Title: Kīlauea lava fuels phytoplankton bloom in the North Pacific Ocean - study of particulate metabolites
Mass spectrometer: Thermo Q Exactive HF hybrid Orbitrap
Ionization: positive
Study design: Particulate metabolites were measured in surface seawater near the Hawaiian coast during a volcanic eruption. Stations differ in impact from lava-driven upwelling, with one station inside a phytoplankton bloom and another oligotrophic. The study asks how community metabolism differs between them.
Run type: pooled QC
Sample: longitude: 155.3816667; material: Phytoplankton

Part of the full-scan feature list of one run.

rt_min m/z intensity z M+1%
11.57 95.050 1.3e5 - -
11.58 102.092 1.0e5 - -
11.59 111.021 3.9e5 - -
11.59 327.877 3.4e4 - -
11.60 95.050 1.4e5 - -
11.60 124.041 4.4e4 - -
11.60 448.291 3.2e4 - -
11.60 103.956 2.2e5 - -
11.60 156.991 1.2e5 - -
11.61 317.940 6.7e4 - -
11.61 197.020 5.7e4 - -
11.62 102.092 1.1e5 - -
11.62 209.077 8.8e4 - -
11.62 222.628 6.1e4 - -
11.62 325.880 9.5e4 - -
11.62 173.916 7.5e4 - -
11.63 95.050 1.3e5 - -
11.63 183.989 3.3e4 - -
11.63 111.021 4.0e5 - -
11.63 94.546 1.1e5 - -
11.64 199.988 4.5e5 - -
11.64 102.028 7.1e4 - -
11.64 111.522 4.4e4 - -
11.64 131.035 4.1e4 - -
11.65 324.326 5.1e4 - -
11.65 343.772 3.8e4 - -
11.65 111.538 3.8e4 - -
11.66 156.991 1.3e5 - -
11.67 95.050 1.2e5 - -
11.67 124.041 5.9e4 - -
11.68 169.009 4.8e4 - -
11.69 111.538 4.3e4 - -
11.70 199.988 4.3e5 1 6
11.70 334.930 3.3e4 - -
11.71 256.264 3.0e5 1 20
11.71 95.050 1.1e5 - -
11.71 131.035 4.2e4 - -
11.71 284.295 3.6e4 - -
11.71 122.538 5.2e4 - -
11.72 209.077 8.5e4 - -
11.72 90.009 3.1e4 - -
11.73 156.991 1.2e5 - -
11.73 94.546 1.2e5 - -
11.74 209.077 8.6e4 - -
11.74 222.627 5.5e4 - -
11.74 144.994 4.6e4 - -
11.74 124.041 5.0e4 - -
11.74 448.291 3.5e4 - -
11.77 111.021 4.3e5 - -
11.77 156.991 1.3e5 - -
11.77 524.452 5.0e4 - -
11.77 476.279 3.1e5 1 24
11.77 441.242 1.8e5 1 24
11.77 251.047 6.6e4 - -
11.77 504.310 6.4e4 - -
11.77 507.426 6.3e4 - -
11.77 102.027 6.2e4 - -
11.77 122.538 4.7e4 - -
11.77 144.970 4.6e4 - -
11.77 111.522 4.4e4 - -
11.78 481.235 6.7e4 - -
11.79 103.956 2.3e5 - -
11.79 111.538 4.4e4 - -
11.79 304.690 3.7e4 - -
11.79 102.092 9.9e4 - -
11.80 459.253 4.2e4 - -
11.81 156.991 1.3e5 - -
11.81 95.050 9.6e4 - -
11.81 144.968 3.2e4 - -
11.82 94.546 1.2e5 - -
11.83 124.041 4.9e4 - -
11.83 222.629 4.0e4 - -
11.85 103.956 2.2e5 - -
11.85 95.050 9.1e4 - -
11.85 111.521 3.2e4 - -
11.87 111.021 3.8e5 - -
11.87 188.563 1.1e5 - -
11.87 358.368 7.9e4 1 26
11.87 102.041 6.5e4 - -
11.87 122.556 5.0e4 - -
11.87 144.994 5.0e4 - -
11.87 214.110 3.1e4 - -
11.87 102.027 7.3e4 - -
11.88 156.991 1.1e5 - -
11.88 131.035 4.0e4 - -
11.89 111.021 3.9e5 - -
11.90 188.563 1.3e5 - -
11.90 111.522 3.7e4 - -
11.91 171.138 3.7e5 1 8
11.91 94.546 9.5e4 - -
11.91 111.538 3.7e4 - -
11.91 420.332 7.5e5 1 24
11.91 403.306 2.2e5 1 28
11.91 95.050 8.6e4 - -
11.91 102.026 4.0e4 - -
11.92 409.314 4.5e4 - -
11.92 448.363 5.8e4 - -
11.93 340.321 6.9e4 - -
11.93 156.991 1.3e5 - -
11.93 201.011 5.9e4 - -
